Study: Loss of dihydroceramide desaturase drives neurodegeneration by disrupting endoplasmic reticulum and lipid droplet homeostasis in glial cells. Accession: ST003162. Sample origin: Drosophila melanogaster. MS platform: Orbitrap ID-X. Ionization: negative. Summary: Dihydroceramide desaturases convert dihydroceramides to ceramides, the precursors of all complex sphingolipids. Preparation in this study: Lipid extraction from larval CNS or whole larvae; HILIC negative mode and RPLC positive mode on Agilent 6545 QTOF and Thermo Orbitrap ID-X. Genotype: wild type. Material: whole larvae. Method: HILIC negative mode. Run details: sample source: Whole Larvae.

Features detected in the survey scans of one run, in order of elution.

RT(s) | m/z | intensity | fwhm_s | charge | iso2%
290 | 112.052 | 5.5e4 | 10 | - | -
290 | 222.978 | 1.7e4 | 7 | - | -
290 | 188.963 | 1.7e4 | 8 | - | -
290 | 383.100 | 1.8e5 | 7 | 1 | 3
290 | 179.056 | 1.7e5 | 12 | - | -
290 | 91.030 | 3.6e4 | 9 | - | -
290 | 382.104 | 3.5e4 | 8 | - | -
290 | 281.088 | 3.3e4 | 8 | - | -
290 | 352.064 | 2.0e4 | 14 | - | -
290 | 157.052 | 1.5e4 | 6 | - | -
290 | 259.094 | 1.4e4 | 8 | - | -
290 | 369.110 | 1.3e4 | 5 | - | -
290 | 147.030 | 1.3e5 | 15 | - | -
290 | 242.052 | 3.3e4 | 14 | - | -
290 | 90.010 | 2.7e4 | 15 | - | -
290 | 363.074 | 2.2e4 | 10 | - | -
290 | 283.030 | 1.9e4 | 14 | - | -
290 | 231.099 | 1.9e4 | 10 | - | -
292 | 101.025 | 1.4e5 | 3 | - | -
293 | 191.020 | 7.1e4 | 9 | - | -
293 | 209.030 | 1.4e4 | 9 | - | -
293 | 128.035 | 1.7e5 | 8 | - | -
293 | 91.022 | 1.0e5 | 4 | - | -
293 | 99.020 | 6.0e4 | 4 | - | -
293 | 141.021 | 2.6e4 | 3 | 1 | -
293 | 214.072 | 1.8e4 | 14 | - | -
293 | 394.077 | 1.5e4 | 6 | - | -
293 | 359.157 | 1.5e4 | 7 | - | -
294 | 83.025 | 6.4e4 | 8 | - | -
294 | 119.025 | 3.2e4 | 7 | - | -
294 | 114.936 | 3.1e4 | 10 | - | -
294 | 90.010 | 2.8e4 | 9 | - | -
295 | 180.067 | 1.9e5 | 2 | - | -
295 | 91.022 | 1.0e5 | 4 | - | -
295 | 245.078 | 7.8e4 | 7 | 1 | -
295 | 166.054 | 7.1e4 | 16 | - | -
295 | 116.934 | 1.6e4 | 37 | - | -
295 | 83.025 | 5.9e4 | 2 | - | -
295 | 97.041 | 4.2e4 | 32 | - | -
296 | 116.072 | 1.8e5 | 8 | - | -
297 | 71.014 | 8.4e4 | 6 | - | -
297 | 163.040 | 2.0e4 | 2 | - | -
299 | 115.060 | 7.1e4 | 3 | - | -
299 | 91.022 | 1.2e5 | 4 | - | -
299 | 179.056 | 7.7e4 | 12 | - | -
299 | 112.052 | 6.9e4 | 10 | - | -
299 | 168.078 | 4.6e4 | 11 | - | -
299 | 112.986 | 3.2e4 | 20 | - | -
300 | 76.970 | 1.1e5 | 5 | - | -
300 | 99.020 | 8.0e4 | 10 | - | -
300 | 115.059 | 7.5e4 | 6 | - | -
300 | 130.931 | 3.9e4 | 24 | - | -
300 | 74.991 | 1.8e4 | 4 | - | -
300 | 136.052 | 1.6e4 | 31 | - | -
300 | 202.049 | 1.8e5 | 21 | - | -
300 | 463.159 | 4.9e4 | 4 | 1 | -
300 | 96.977 | 3.0e4 | 20 | - | -
300 | 114.057 | 3.0e4 | 3 | - | -
300 | 199.170 | 1.4e4 | 5 | - | -
300 | 101.061 | 1.3e4 | 4 | - | -
301 | 130.087 | 1.7e5 | 26 | - | -
301 | 360.130 | 9.3e4 | 6 | - | -
301 | 112.052 | 7.5e4 | 8 | - | -
301 | 384.126 | 3.8e4 | 7 | - | -
301 | 399.097 | 1.6e4 | 7 | - | -
301 | 125.899 | 1.3e4 | 40 | - | -
301 | 96.976 | 1.3e4 | 5 | - | -
301 | 127.051 | 1.2e4 | 8 | - | -
301 | 93.009 | 1.8e5 | 2 | - | -
301 | 74.025 | 5.0e4 | 22 | - | -
301 | 91.030 | 5.0e4 | 11 | - | -
301 | 391.155 | 3.8e4 | 12 | - | -
301 | 145.051 | 2.6e4 | 6 | - | -
301 | 369.121 | 2.3e4 | 13 | - | -
301 | 179.054 | 1.4e4 | 9 | - | -
301 | 150.056 | 1.2e4 | 5 | - | -
302 | 91.022 | 1.2e5 | 4 | - | -
302 | 95.980 | 5.8e4 | 32 | - | -
302 | 113.036 | 3.1e4 | 58 | - | -
302 | 346.056 | 2.0e4 | 9 | - | -
302 | 245.090 | 1.8e4 | 7 | - | -
302 | 163.035 | 1.5e4 | 7 | - | -
302 | 155.002 | 2.9e4 | 21 | - | -
302 | 426.129 | 1.3e4 | 4 | - | -
303 | 76.970 | 9.4e4 | 3 | - | -
303 | 110.940 | 1.3e4 | 18 | - | -
303 | 202.071 | 1.1e5 | 5 | - | -
303 | 173.489 | 7.8e4 | 5 | - | -
303 | 202.085 | 6.8e4 | 5 | - | -
303 | 136.077 | 6.8e4 | 5 | - | -
303 | 342.175 | 6.5e4 | 9 | - | -
303 | 363.149 | 4.9e4 | 8 | - | -
303 | 281.249 | 4.3e4 | 7 | - | -
303 | 114.936 | 2.8e4 | 9 | - | -
303 | 216.043 | 2.8e4 | 7 | - | -
303 | 121.041 | 2.7e4 | 127 | - | -
303 | 256.237 | 2.1e4 | 9 | - | -
303 | 117.035 | 1.5e4 | 7 | - | -
303 | 169.099 | 1.5e4 | 10 | - | -
303 | 524.253 | 1.5e4 | 7 | - | -
